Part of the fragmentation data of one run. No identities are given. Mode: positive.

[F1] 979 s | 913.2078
892.434 <5>
888.927 <5>
812.014 <7>
727.227 <16>
726.146 <7>
725.983 <5>
631.787 <6>
523.752 <7>
522.802 <7>
519.094 <5>
440.977 <6>
439.024 <5>
375.164 <6>
366.122 <7>
365.123 <20>
364.115 <72>
343.155 <6>
338.101 <6>
329.120 <6>
268.913 <5>
254.134 <5>
241.113 <9>
214.162 <7>
213.121 <6>
210.007 <6>
153.076 <12>
152.075 <100>
125.087 <6>

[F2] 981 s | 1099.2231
986.400 <7>
955.907 <7>
848.493 <6>
783.117 <7>
771.198 <6>
730.040 <6>
728.223 <8>
728.130 <6>
727.220 <38>
702.084 <6>
634.053 <7>
630.042 <8>
585.789 <8>
566.285 <6>
550.118 <6>
542.286 <9>
524.208 <6>
396.030 <8>
386.107 <9>
365.121 <14>
364.109 <100>
328.170 <6>
325.083 <6>
227.012 <6>
224.107 <6>
209.008 <8>
153.081 <11>
152.074 <29>

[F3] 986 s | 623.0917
558.090 <32>
541.081 <11>
540.078 <100>
479.054 <4>
478.053 <42>
476.055 <22>
458.045 <6>
456.048 <23>
416.027 <13>
414.031 <16>
396.016 <4>
394.024 <25>
374.015 <4>
354.001 <5>
352.990 <4>
352.007 <9>
350.010 <4>
333.995 <4>
331.997 <13>
330.002 <6>
311.989 <4>
291.978 <4>
289.982 <8>
287.985 <4>
269.972 <4>
126.008 <4>

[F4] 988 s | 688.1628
684.801 <6>
622.120 <16>
603.293 <6>
588.088 <12>
584.821 <9>
526.245 <7>
502.903 <7>
479.084 <7>
474.185 <6>
442.906 <7>
424.058 <6>
406.176 <7>
364.119 <28>
361.188 <6>
357.932 <7>
314.151 <44>
307.134 <7>
307.032 <7>
305.156 <6>
291.173 <6>
274.145 <6>
250.103 <6>
153.080 <8>
152.078 <100>
141.079 <6>
136.076 <6>
98.910 <12>
97.039 <6>

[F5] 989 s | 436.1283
433.185 <5>
420.087 <11>
386.063 <5>
383.228 <6>
371.025 <5>
340.974 <5>
323.020 <6>
313.282 <4>
296.127 <5>
288.020 <7>
263.214 <5>
259.155 <7>
258.981 <6>
225.120 <19>
224.108 <62>
202.990 <4>
181.121 <6>
179.097 <12>
178.097 <100>
166.107 <7>
165.016 <6>
152.076 <9>
112.065 <5>
110.074 <8>
98.988 <6>
97.033 <8>

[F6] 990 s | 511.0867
491.040 <4>
475.250 <4>
459.144 <4>
429.007 <6>
410.995 <10>
340.979 <6>
326.240 <4>
325.084 <18>
310.067 <4>
302.143 <4>
296.136 <6>
293.083 <4>
261.006 <7>
242.991 <5>
227.098 <10>
214.995 <4>
213.043 <19>
212.162 <4>
209.007 <9>
206.962 <5>
195.151 <4>
192.051 <5>
170.069 <4>
152.079 <9>
136.949 <5>
115.054 <5>
98.049 <4>
97.042 <100>

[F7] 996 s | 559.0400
538.007 <3>
506.223 <5>
414.305 <4>
400.463 <6>
348.120 <3>
330.884 <4>
280.092 <4>
270.113 <3>
261.095 <3>
254.070 <3>
232.174 <3>
187.106 <3>
187.026 <100>
185.148 <4>
169.010 <10>
159.026 <9>
153.073 <3>
152.078 <6>
143.016 <7>
142.011 <4>
141.014 <49>
125.137 <5>
113.072 <4>
112.065 <3>
98.996 <10>

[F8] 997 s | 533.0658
434.690 <7>
422.132 <7>
412.442 <8>
378.219 <7>
349.057 <8>
348.120 <8>
348.083 <6>
347.072 <100>
346.086 <6>
312.088 <7>
304.077 <6>
280.972 <6>
267.093 <22>
257.046 <6>
249.081 <8>
244.171 <8>
235.027 <17>
231.117 <7>
210.011 <5>
209.012 <17>
205.023 <6>
197.129 <7>
152.077 <6>
136.074 <6>
135.055 <9>
120.978 <11>

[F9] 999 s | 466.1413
384.944 <6>
352.041 <5>
348.970 <6>
345.018 <6>
283.298 <6>
283.189 <6>
271.036 <6>
255.127 <28>
254.123 <100>
254.083 <7>
236.975 <5>
236.109 <45>
217.054 <5>
208.165 <5>
208.111 <80>
191.106 <8>
190.097 <51>
179.101 <10>
178.096 <95>
178.023 <7>
165.014 <12>
153.061 <6>
152.074 <20>
137.071 <7>
136.083 <5>
123.056 <6>
119.063 <6>
97.043 <8>

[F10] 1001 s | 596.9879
490.106 <5>
446.950 <7>
429.010 <7>
410.999 <100>
392.981 <21>
366.782 <5>
364.982 <18>
342.980 <6>
340.982 <33>
336.322 <6>
329.145 <5>
324.213 <5>
322.963 <6>
311.988 <6>
294.976 <5>
285.002 <6>
279.017 <6>
270.978 <6>
260.996 <7>
242.988 <5>
226.094 <5>
214.974 <5>
206.957 <7>
201.088 <6>
189.103 <5>
177.022 <6>
162.097 <5>
104.081 <8>

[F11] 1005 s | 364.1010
345.204 <6>
282.131 <8>
242.984 <6>
241.016 <6>
233.071 <7>
229.119 <6>
216.920 <7>
214.991 <5>
195.102 <7>
189.113 <6>
172.070 <7>
168.092 <5>
153.058 <23>
152.077 <100>
152.046 <7>
150.098 <15>
135.042 <7>
121.040 <7>
112.077 <6>
110.045 <6>

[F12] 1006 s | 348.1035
343.327 <3>
334.133 <3>
330.973 <3>
288.975 <3>
280.042 <5>
266.879 <5>
246.929 <6>
228.936 <6>
186.015 <4>
158.088 <4>
153.064 <12>
152.077 <100>
137.070 <5>
136.082 <15>
135.047 <13>

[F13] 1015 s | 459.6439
445.157 <7>
420.139 <18>
393.191 <6>
383.423 <14>
349.142 <8>
349.114 <6>
348.116 <31>
326.218 <6>
312.099 <6>
309.084 <7>
306.093 <6>
304.950 <8>
284.923 <6>
268.138 <10>
247.093 <7>
229.957 <7>
198.048 <8>
165.073 <8>
153.063 <12>
152.110 <6>
152.075 <100>
137.082 <15>
136.080 <90>
112.066 <25>
100.118 <6>
98.987 <7>
98.046 <6>
97.043 <31>

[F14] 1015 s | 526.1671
356.956 <8>
354.122 <7>
315.162 <6>
314.151 <26>
296.142 <25>
285.933 <22>
268.922 <13>
267.924 <16>
254.121 <6>
249.911 <21>
248.026 <7>
232.970 <6>
225.958 <6>
218.096 <8>
213.052 <7>
208.101 <9>
204.072 <6>
194.094 <15>
187.023 <6>
177.091 <6>
176.081 <11>
165.017 <5>
155.104 <5>
153.075 <9>
152.154 <8>
152.078 <100>
135.049 <8>
112.063 <9>

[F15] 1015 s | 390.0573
261.006 <5>
245.164 <6>
225.074 <5>
187.025 <100>
186.996 <5>
177.081 <5>
167.101 <5>
159.024 <6>
141.014 <71>
136.078 <15>
129.121 <7>
122.997 <6>
101.889 <5>
98.997 <50>

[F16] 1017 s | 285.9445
261.001 <6>
246.981 <5>
242.987 <6>
231.974 <5>
224.975 <6>
222.959 <4>
216.951 <14>
213.963 <5>
206.962 <47>
205.957 <22>
203.936 <6>
198.940 <5>
197.920 <8>
188.949 <100>
187.952 <7>
186.952 <8>
185.928 <10>
180.931 <10>
170.937 <19>
169.924 <10>
168.916 <4>
154.941 <12>
152.917 <5>
141.014 <13>
136.951 <4>
134.908 <4>
130.098 <4>
98.997 <6>

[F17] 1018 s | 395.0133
369.006 <4>
324.997 <6>
322.992 <10>
314.846 <4>
304.989 <18>
280.981 <4>
270.882 <5>
261.008 <4>
254.982 <5>
232.897 <4>
218.029 <4>
211.166 <11>
209.010 <100>
190.992 <5>
177.068 <5>
176.023 <6>
152.078 <10>
136.080 <5>

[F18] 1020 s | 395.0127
367.990 <5>
347.904 <4>
304.980 <19>
262.974 <4>
261.975 <5>
238.964 <5>
227.030 <6>
211.165 <11>
211.112 <4>
211.011 <7>
210.945 <5>
210.011 <5>
209.010 <100>
208.941 <6>
205.100 <4>
204.044 <4>
202.151 <6>
194.149 <6>
194.098 <5>
191.001 <5>
186.981 <7>
183.178 <5>
178.964 <5>
170.108 <7>
155.930 <6>
152.074 <6>
138.147 <5>
112.082 <10>

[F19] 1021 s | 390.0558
367.108 <6>
366.969 <5>
314.164 <5>
245.043 <5>
222.115 <4>
214.994 <5>
189.029 <6>
187.023 <100>
169.008 <4>
152.074 <7>
142.022 <5>
141.016 <60>
98.999 <41>

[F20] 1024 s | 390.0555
357.052 <9>
352.254 <5>
336.231 <6>
314.163 <8>
300.913 <8>
289.961 <5>
248.118 <5>
227.044 <5>
188.030 <11>
187.025 <100>
153.077 <5>
152.074 <5>
152.054 <4>
144.973 <5>
143.098 <5>
141.013 <61>
98.998 <33>

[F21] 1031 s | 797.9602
594.909 <5>
457.886 <6>
428.984 <12>
428.104 <8>
427.140 <6>
426.976 <13>
425.964 <100>
424.986 <7>
423.965 <8>
417.001 <5>
411.073 <5>
410.993 <5>
356.951 <5>
355.953 <13>
338.943 <11>
337.930 <29>
285.932 <57>
268.928 <11>
267.921 <33>
249.906 <9>
230.994 <7>
137.081 <8>

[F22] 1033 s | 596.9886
558.084 <6>
554.918 <6>
493.053 <5>
476.057 <5>
429.009 <7>
427.990 <5>
425.665 <9>
411.178 <5>
410.996 <100>
406.931 <5>
392.986 <38>
382.998 <19>
359.005 <6>
340.986 <43>
322.968 <30>
304.953 <5>
294.968 <6>
280.020 <6>
279.023 <10>
270.968 <10>
260.999 <19>
242.988 <17>
234.938 <11>
224.986 <13>
209.014 <10>
206.100 <7>
180.110 <8>
136.947 <8>

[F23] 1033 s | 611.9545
558.084 <3>
485.280 <4>
434.889 <4>
426.965 <3>
425.965 <18>
408.981 <3>
390.939 <3>
356.953 <11>
355.961 <5>
348.112 <3>
338.940 <11>
337.935 <5>
316.989 <3>
287.932 <8>
285.932 <100>
283.943 <8>
281.060 <3>
279.014 <4>
268.930 <10>
267.921 <54>
250.908 <8>
249.904 <27>
231.972 <8>
230.967 <6>
199.012 <4>
141.015 <3>
136.079 <7>

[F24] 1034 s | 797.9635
611.975 <12>
609.102 <5>
446.404 <5>
427.988 <6>
427.050 <4>
426.965 <9>
425.961 <100>
423.961 <6>
410.961 <4>
400.871 <7>
380.048 <5>
356.948 <7>
348.113 <5>
337.939 <23>
310.973 <4>
288.073 <10>
287.949 <6>
285.931 <38>
283.939 <5>
269.932 <6>
267.918 <27>
249.904 <26>
209.003 <8>
178.041 <7>

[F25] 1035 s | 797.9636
666.904 <6>
500.122 <5>
436.850 <5>
434.884 <7>
428.974 <13>
428.094 <8>
428.048 <6>
427.960 <10>
427.043 <6>
426.972 <17>
425.964 <100>
425.897 <6>
372.190 <6>
356.963 <7>
337.985 <6>
337.938 <7>
308.949 <4>
303.938 <5>
286.943 <11>
286.074 <5>
285.932 <87>
267.918 <32>
249.906 <14>
246.810 <6>
209.004 <5>
187.028 <7>
152.077 <6>
148.969 <5>

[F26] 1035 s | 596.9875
424.310 <5>
412.981 <6>
411.084 <5>
411.002 <100>
396.976 <5>
392.981 <26>
383.013 <9>
370.122 <6>
366.182 <6>
364.979 <10>
358.995 <7>
340.979 <44>
322.971 <7>
314.154 <6>
304.954 <7>
298.080 <5>
294.972 <10>
279.011 <6>
261.004 <28>
252.945 <6>
250.156 <5>
242.989 <19>
224.979 <10>
213.113 <6>
206.986 <6>
205.097 <5>
196.953 <5>
190.994 <6>

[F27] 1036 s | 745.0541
517.441 <4>
514.558 <3>
443.960 <3>
402.856 <3>
373.046 <14>
209.012 <4>
187.025 <100>
142.014 <3>
141.015 <16>
124.059 <3>
112.067 <3>
99.003 <4>

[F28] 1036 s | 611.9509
480.900 <8>
434.877 <4>
428.971 <9>
426.990 <8>
425.966 <14>
408.952 <6>
356.958 <7>
339.938 <5>
338.940 <8>
320.929 <6>
315.161 <4>
310.948 <12>
288.097 <5>
286.938 <6>
286.023 <5>
285.932 <100>
268.928 <18>
267.922 <73>
265.918 <6>
250.919 <6>
249.906 <41>
247.905 <7>
242.070 <5>
211.953 <4>
182.942 <5>
177.054 <5>
165.081 <4>
112.066 <5>

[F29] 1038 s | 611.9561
558.095 <4>
480.888 <3>
476.798 <3>
425.966 <7>
410.985 <5>
356.958 <8>
351.213 <3>
338.945 <9>
337.937 <5>
329.054 <4>
320.928 <4>
310.940 <5>
306.094 <4>
292.931 <7>
286.937 <10>
285.934 <100>
283.935 <10>
270.935 <4>
268.930 <5>
267.918 <43>
250.914 <7>
249.905 <25>
231.978 <4>
231.890 <3>
214.115 <3>
205.950 <4>
152.078 <5>
112.068 <4>

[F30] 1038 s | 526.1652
379.887 <5>
364.871 <11>
346.854 <8>
338.942 <7>
315.157 <16>
314.155 <49>
296.136 <8>
286.941 <5>
285.933 <47>
278.129 <17>
267.923 <22>
260.130 <7>
249.909 <17>
242.091 <4>
232.058 <4>
216.941 <6>
213.047 <4>
206.092 <5>
204.077 <5>
195.098 <4>
194.092 <26>
176.083 <15>
164.080 <5>
153.077 <11>
152.112 <5>
152.078 <100>
127.053 <5>
97.041 <4>

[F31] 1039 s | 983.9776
687.956 <10>
664.899 <8>
618.989 <13>
613.975 <8>
611.976 <31>
611.094 <6>
583.014 <7>
548.176 <7>
530.966 <6>
526.191 <6>
429.093 <9>
428.963 <12>
428.092 <9>
427.044 <6>
426.970 <17>
425.966 <100>
421.004 <9>
408.929 <6>
396.014 <6>
395.038 <6>
355.937 <7>
337.962 <5>
285.933 <24>
267.916 <13>
259.960 <6>
254.121 <6>
249.911 <9>
209.011 <11>

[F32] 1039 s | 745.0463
482.948 <4>
373.042 <17>
189.029 <5>
188.036 <4>
187.027 <100>
141.014 <20>

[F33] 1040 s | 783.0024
578.719 <10>
502.892 <6>
490.379 <5>
429.996 <6>
429.009 <5>
427.984 <5>
413.005 <7>
411.997 <14>
411.080 <7>
411.000 <100>
410.944 <8>
392.988 <16>
341.977 <5>
340.982 <17>
299.004 <8>
262.145 <5>
225.994 <6>
194.086 <6>
187.028 <8>

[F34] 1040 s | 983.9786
838.196 <5>
820.961 <5>
664.308 <7>
613.986 <9>
612.985 <12>
611.986 <41>
428.963 <6>
426.973 <9>
425.966 <100>
424.974 <6>
423.961 <11>
420.279 <5>
418.007 <8>
392.976 <7>
373.046 <5>
337.936 <7>
293.946 <6>
285.934 <15>
267.947 <7>
249.903 <16>
242.124 <5>
209.014 <7>
187.028 <12>

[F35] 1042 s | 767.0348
622.267 <3>
460.046 <3>
442.176 <4>
425.964 <4>
411.004 <4>
397.006 <12>
396.031 <3>
395.029 <15>
209.012 <100>
208.983 <5>
187.024 <11>

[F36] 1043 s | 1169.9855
836.155 <5>
819.989 <6>
797.999 <45>
762.076 <5>
619.025 <5>
613.986 <12>
612.985 <18>
611.979 <100>
611.884 <6>
609.974 <11>
597.034 <8>
549.182 <6>
536.965 <7>
519.023 <5>
469.935 <5>
428.979 <6>
426.976 <19>
426.007 <7>
425.962 <83>
423.978 <11>
418.023 <7>
373.041 <12>
367.424 <6>
337.916 <6>
285.931 <9>
209.013 <5>
187.035 <7>
141.009 <6>

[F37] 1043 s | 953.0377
821.962 <4>
792.038 <5>
688.394 <4>
671.071 <4>
668.069 <3>
664.895 <4>
633.998 <4>
620.485 <5>
583.019 <4>
530.970 <4>
504.791 <3>
481.906 <4>
480.896 <3>
443.858 <3>
429.073 <4>
425.966 <6>
397.997 <9>
397.006 <14>
396.836 <3>
396.054 <4>
395.028 <31>
373.049 <3>
230.996 <4>
210.014 <5>
209.010 <100>
208.833 <5>
204.116 <5>
187.024 <6>

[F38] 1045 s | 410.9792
393.989 <10>
392.997 <17>
382.997 <20>
374.970 <9>
364.985 <16>
340.977 <18>
322.963 <29>
312.975 <17>
304.959 <13>
304.889 <11>
294.966 <47>
279.021 <13>
276.960 <13>
270.959 <9>
261.004 <100>
252.965 <11>
242.990 <91>
233.006 <22>
225.977 <14>
224.979 <39>
214.991 <29>
206.967 <23>
196.979 <33>
190.987 <16>
178.967 <24>
154.961 <9>
136.950 <23>
95.096 <10>

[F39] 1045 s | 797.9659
665.908 <3>
612.174 <3>
611.976 <10>
514.879 <4>
498.910 <5>
480.900 <4>
428.974 <5>
428.101 <5>
427.968 <6>
426.986 <9>
426.960 <10>
426.924 <4>
425.966 <100>
423.971 <11>
408.961 <4>
356.955 <11>
355.944 <8>
338.946 <13>
337.934 <12>
293.937 <4>
286.933 <3>
285.933 <80>
283.945 <8>
268.927 <7>
267.921 <29>
266.271 <4>
249.908 <15>
187.022 <6>

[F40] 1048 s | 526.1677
426.988 <9>
406.885 <6>
388.872 <8>
382.868 <10>
364.860 <6>
356.951 <9>
340.875 <7>
339.941 <8>
338.927 <7>
315.146 <6>
314.154 <52>
305.003 <7>
290.944 <6>
286.941 <11>
285.938 <52>
278.134 <11>
268.934 <18>
267.921 <43>
250.916 <9>
249.909 <27>
218.102 <6>
212.951 <12>
195.109 <7>
194.096 <34>
153.089 <8>
152.077 <100>
145.067 <7>
109.043 <7>

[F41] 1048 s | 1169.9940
1011.322 <6>
888.898 <4>
799.027 <5>
797.988 <10>
780.964 <4>
687.880 <5>
613.987 <9>
612.985 <15>
611.987 <69>
609.984 <5>
581.050 <9>
536.985 <5>
432.970 <7>
426.968 <8>
425.964 <100>
423.982 <5>
395.036 <7>
267.914 <4>
249.921 <4>
209.007 <9>
98.999 <7>

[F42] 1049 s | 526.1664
505.599 <6>
495.237 <6>
434.889 <10>
382.893 <7>
364.868 <12>
356.959 <13>
346.869 <8>
320.936 <7>
315.165 <7>
314.150 <15>
296.139 <18>
292.942 <6>
286.942 <9>
285.934 <100>
281.138 <7>
278.133 <12>
274.925 <6>
268.927 <34>
268.115 <7>
267.922 <47>
250.908 <16>
249.911 <13>
248.113 <7>
242.006 <6>
214.051 <7>
194.097 <36>
153.080 <12>
152.077 <70>

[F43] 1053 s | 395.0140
319.034 <3>
304.982 <19>
294.885 <3>
280.978 <12>
262.943 <4>
211.960 <3>
211.174 <8>
209.012 <100>
191.097 <3>
153.061 <3>
141.016 <4>

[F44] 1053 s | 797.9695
528.077 <4>
463.378 <4>
427.966 <4>
426.974 <12>
425.966 <100>
411.965 <4>
356.960 <9>
355.948 <6>
338.940 <8>
337.931 <14>
336.946 <4>
293.933 <4>
285.934 <64>
268.922 <4>
267.922 <33>
265.934 <7>
260.967 <3>
251.104 <3>
249.906 <19>
209.016 <5>
191.035 <3>
124.007 <4>

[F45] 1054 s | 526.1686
434.083 <7>
434.027 <8>
382.892 <11>
364.871 <14>
356.958 <12>
346.859 <7>
344.131 <5>
338.950 <14>
314.145 <12>
296.144 <7>
286.947 <6>
286.829 <6>
285.932 <100>
278.126 <16>
268.924 <13>
267.920 <61>
261.004 <9>
250.916 <11>
249.909 <21>
243.103 <6>
231.899 <6>
230.105 <6>
194.099 <12>
176.081 <7>
164.083 <6>
156.107 <5>
152.079 <61>
127.055 <6>

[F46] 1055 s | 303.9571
264.997 <7>
257.953 <7>
234.959 <11>
233.957 <43>
231.965 <11>
229.956 <14>
216.962 <16>
215.939 <16>
209.974 <7>
209.007 <9>
206.963 <62>
206.069 <7>
205.959 <31>
205.138 <7>
203.940 <29>
198.933 <26>
197.931 <14>
189.950 <6>
188.950 <100>
187.947 <15>
186.955 <11>
185.933 <19>
184.924 <6>
180.937 <17>
170.936 <51>
169.927 <28>
152.926 <13>
140.132 <8>

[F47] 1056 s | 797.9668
686.871 <3>
659.550 <5>
611.977 <4>
480.898 <5>
427.969 <10>
426.973 <14>
425.966 <100>
425.906 <4>
423.974 <6>
408.951 <4>
356.957 <8>
355.954 <15>
350.989 <4>
338.944 <8>
337.926 <6>
311.953 <4>
308.956 <5>
286.945 <4>
285.934 <81>
283.941 <6>
269.929 <3>
268.937 <7>
267.918 <41>
250.920 <6>
249.909 <26>
187.023 <9>
141.010 <5>
116.068 <4>

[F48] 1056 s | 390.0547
327.918 <4>
299.920 <4>
276.908 <5>
187.028 <100>
143.016 <3>
141.014 <67>
98.998 <20>

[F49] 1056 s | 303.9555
242.993 <8>
234.962 <9>
233.955 <22>
229.970 <8>
216.949 <33>
215.942 <33>
214.997 <8>
213.957 <6>
206.965 <32>
205.956 <27>
204.946 <7>
203.975 <6>
203.940 <27>
198.937 <21>
197.930 <17>
197.837 <6>
188.949 <100>
187.943 <14>
186.952 <11>
185.927 <11>
182.929 <6>
180.935 <9>
171.944 <11>
170.938 <33>
169.930 <17>
168.941 <6>
167.947 <9>
151.915 <8>

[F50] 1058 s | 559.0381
188.030 <5>
187.026 <100>
169.014 <4>
141.015 <45>
98.998 <23>

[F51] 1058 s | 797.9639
612.985 <4>
428.102 <6>
427.964 <7>
426.969 <15>
425.964 <100>
423.978 <3>
356.963 <9>
355.955 <6>
338.947 <4>
337.934 <16>
294.939 <3>
285.932 <36>
283.938 <4>
268.936 <4>
267.927 <21>
249.909 <13>
247.903 <4>

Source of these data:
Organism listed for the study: Colostethus panamansis
MS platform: maXis
Medium: R2A broth
Extract: ethyl acetate
Setting: dorsal skin
Dataset: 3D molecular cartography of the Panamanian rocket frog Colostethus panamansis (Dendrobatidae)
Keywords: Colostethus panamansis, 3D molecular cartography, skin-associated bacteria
